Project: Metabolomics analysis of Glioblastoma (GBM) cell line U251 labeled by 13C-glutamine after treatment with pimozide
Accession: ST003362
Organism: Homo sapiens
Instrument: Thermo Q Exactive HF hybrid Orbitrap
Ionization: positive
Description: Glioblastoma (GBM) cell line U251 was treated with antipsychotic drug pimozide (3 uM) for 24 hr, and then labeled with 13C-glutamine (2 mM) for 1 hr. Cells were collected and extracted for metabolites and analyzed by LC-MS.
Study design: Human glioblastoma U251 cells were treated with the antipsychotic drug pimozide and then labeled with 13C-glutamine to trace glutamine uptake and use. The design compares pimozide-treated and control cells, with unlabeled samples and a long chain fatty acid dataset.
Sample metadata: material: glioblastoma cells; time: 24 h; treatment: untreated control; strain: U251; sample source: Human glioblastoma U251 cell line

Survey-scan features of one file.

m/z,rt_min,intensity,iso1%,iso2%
191.164,17.41,1.0e6,10,-
223.132,17.42,3.0e5,-,-
305.135,17.42,1.6e5,-,-
300.180,17.42,6.4e5,16,-
314.195,17.42,1.5e5,19,-
239.164,17.43,4.2e5,-,-
158.154,17.44,4.3e5,10,-
343.114,17.45,2.5e5,16,-
327.140,17.45,6.2e5,16,-
285.203,17.46,4.1e5,-,-
297.168,17.46,2.1e5,16,-
241.143,17.49,1.7e5,-,-
172.169,17.49,2.6e5,-,-
322.185,17.50,5.3e5,-,-
286.164,17.50,1.5e5,19,-
187.126,17.51,6.4e5,14,5
336.201,17.51,1.8e5,-,-
269.174,17.51,2.1e5,-,-
368.263,17.53,3.9e5,-,-
272.185,17.53,3.0e5,16,-
219.174,17.53,1.1e6,16,-
332.188,17.54,7.1e5,18,-
351.177,17.55,1.9e5,17,-
237.148,17.55,3.9e5,14,-
341.156,17.55,1.7e5,-,-
325.199,17.55,1.5e5,-,-
401.178,17.57,3.2e5,-,-
304.175,17.57,2.2e5,19,-
309.167,17.57,1.6e5,16,-
169.122,17.58,2.3e5,12,-
265.177,17.59,1.5e5,-,-
123.116,17.59,2.5e5,12,-
185.153,17.60,6.7e5,13,-
167.143,17.60,5.7e5,12,-
207.135,17.60,2.3e5,-,-
235.180,17.61,5.6e5,15,-
218.153,17.61,1.9e5,12,-
239.127,17.61,9.3e5,15,-
163.075,17.61,6.8e5,11,-
227.164,17.63,1.9e5,-,-
181.122,17.64,8.5e5,13,-
121.101,17.64,8.1e5,9,-
203.143,17.64,2.4e5,16,-
163.111,17.64,1.8e5,-,-
221.153,17.64,1.2e6,15,-
139.111,17.64,3.8e5,10,-
199.180,17.64,2.7e5,14,-
246.169,17.65,2.0e5,-,-
222.169,17.66,1.0e6,-,-
87.044,17.66,8.9e5,5,-
227.125,17.66,4.7e5,10,-
288.216,17.66,4.0e5,16,-
158.154,17.67,1.0e6,-,-
271.190,17.67,3.8e5,-,-
285.169,17.70,2.4e5,-,-
380.227,17.70,1.7e5,-,-
385.183,17.71,3.8e5,21,-
316.211,17.71,1.5e5,19,-
293.172,17.72,7.1e5,15,-
235.190,17.72,1.5e5,-,-
255.159,17.73,3.7e5,-,-
277.140,17.73,1.7e5,14,-
149.023,17.74,4.6e5,8,-
233.117,17.74,1.6e5,-,-
251.127,17.74,5.4e5,16,-
267.060,17.74,1.7e5,17,-
223.096,17.74,1.8e5,-,-
242.174,17.74,1.7e5,16,-
223.169,17.74,4.1e5,-,-
311.146,17.75,2.2e5,16,-
163.111,17.75,2.3e5,13,-
343.294,17.80,2.1e5,18,-
276.180,17.81,1.8e5,-,-
296.242,17.81,1.9e5,21,-
272.184,17.82,2.4e5,-,-
225.148,17.83,2.0e5,-,-
260.167,17.83,2.3e5,18,-
211.169,17.85,2.4e5,-,-
268.188,17.85,1.9e5,15,-
193.158,17.85,2.4e5,15,-
255.195,17.85,2.1e5,-,-
266.151,17.87,5.3e5,-,-
340.268,17.87,3.3e5,19,-
243.099,17.88,1.8e5,13,-
109.101,17.90,5.3e5,8,-
217.179,17.90,1.5e5,-,-
274.201,17.91,7.7e5,16,-
292.175,17.92,1.6e5,-,-
272.185,17.92,2.9e5,16,-
221.153,17.94,7.2e5,15,-
163.111,17.94,3.1e5,13,-
279.093,17.94,2.8e5,20,-
309.209,17.96,1.9e5,-,-
297.181,17.96,5.2e5,18,-
274.273,17.97,3.7e5,-,-
204.138,17.99,3.8e5,-,-
290.268,17.99,2.5e5,18,-
249.111,17.99,2.1e5,-,-
92.037,17.99,1.9e5,-,-
240.195,17.99,1.9e5,15,-
353.229,18.00,1.6e5,22,-
272.221,18.04,2.2e5,14,-
183.138,18.05,1.7e5,-,-
80.948,18.05,2.2e5,-,-
69.045,18.06,3.8e5,-,-
60.056,18.06,1.6e5,-,-
236.164,18.06,1.1e6,16,-
197.117,18.07,1.6e5,-,-
281.173,18.08,2.1e5,-,-
310.200,18.08,1.9e5,19,-
338.217,18.10,1.5e5,-,-
295.189,18.11,1.9e5,18,-
253.177,18.11,4.6e5,14,-
265.142,18.11,1.5e5,-,-
231.195,18.12,6.1e5,-,-
145.122,18.12,5.2e5,9,-
127.111,18.12,4.8e5,8,-
141.091,18.12,2.8e5,-,-
137.096,18.12,2.1e5,-,-
293.114,18.12,1.6e5,-,-
186.221,18.12,7.5e5,13,-
277.140,18.12,5.8e5,16,-
286.200,18.12,3.0e5,19,-
299.122,18.12,2.5e5,16,-
195.137,18.12,2.2e5,11,-
300.216,18.12,2.2e5,18,-
284.185,18.12,2.1e5,16,-
123.080,18.13,1.2e6,6,-
181.122,18.13,3.1e5,13,-
263.163,18.13,6.5e5,17,-
251.163,18.15,1.6e5,-,-
267.195,18.16,2.7e5,12,-
318.190,18.17,2.6e5,-,-
225.148,18.18,9.8e5,14,-
172.169,18.18,1.2e6,-,-
282.206,18.19,7.2e5,18,-
199.169,18.19,4.0e5,13,-
283.190,18.23,2.9e5,15,-
266.232,18.24,5.6e5,15,-
271.188,18.25,3.0e5,-,-
241.179,18.25,4.5e5,16,-
258.206,18.25,2.1e5,19,-
197.117,18.27,3.7e5,13,-
233.174,18.27,2.5e5,-,-
346.221,18.28,2.3e5,18,-
156.120,18.30,1.5e5,-,-
277.200,18.30,7.1e5,15,-
171.138,18.30,6.6e5,11,-
299.182,18.31,8.9e5,15,-
183.138,18.36,2.0e5,11,-
198.185,18.43,2.1e5,14,-
235.132,18.45,1.1e6,15,-
274.201,18.45,3.6e5,-,-
253.179,18.47,5.8e5,15,-
149.023,18.47,4.7e5,10,-
177.054,18.47,3.1e5,14,-
223.096,18.47,2.6e5,-,-
299.182,18.48,2.3e5,-,-
294.227,18.48,2.9e5,-,-
338.252,18.52,1.8e5,21,-
217.122,18.52,2.0e5,-,-
239.164,18.53,1.1e6,15,-
237.148,18.56,1.6e5,-,-
121.101,18.57,2.8e5,-,-
139.111,18.57,2.1e5,12,-
197.153,18.57,5.8e5,13,-
331.001,18.58,2.2e5,-,-
327.007,18.59,6.7e5,11,98
311.183,18.63,2.4e5,20,-
249.148,18.63,1.7e5,-,-
179.106,18.63,2.7e5,12,-
209.153,18.63,1.1e6,14,-
196.169,18.64,4.0e5,13,-
413.057,18.65,2.7e5,10,-
272.222,18.67,8.9e5,16,-
277.177,18.67,4.0e5,16,-
300.252,18.67,1.9e5,18,-
237.184,18.67,7.1e5,15,-
69.045,18.70,4.2e5,-,-
407.300,18.70,7.3e5,27,-
199.001,18.70,3.9e5,-,-
157.974,18.70,2.1e5,-,-
139.988,18.70,1.9e5,-,-
414.215,18.70,1.6e5,-,-
768.533,18.71,3.7e5,59,8
434.311,18.71,3.6e5,27,-
210.185,18.71,3.1e5,13,-
74.060,18.71,3.1e5,-,-
362.216,18.71,1.9e5,-,-
228.195,18.71,6.1e5,16,-
216.922,18.71,3.4e5,-,-
423.295,18.71,2.5e5,-,-
184.985,18.71,2.2e5,-,-
200.996,18.71,1.5e5,-,-
98.446,18.71,1.5e5,-,-
74.096,18.72,3.2e5,-,-
99.512,18.72,1.9e5,-,-
409.174,18.72,5.3e5,22,-
387.192,18.72,4.1e5,19,-
309.205,18.73,3.1e5,18,-
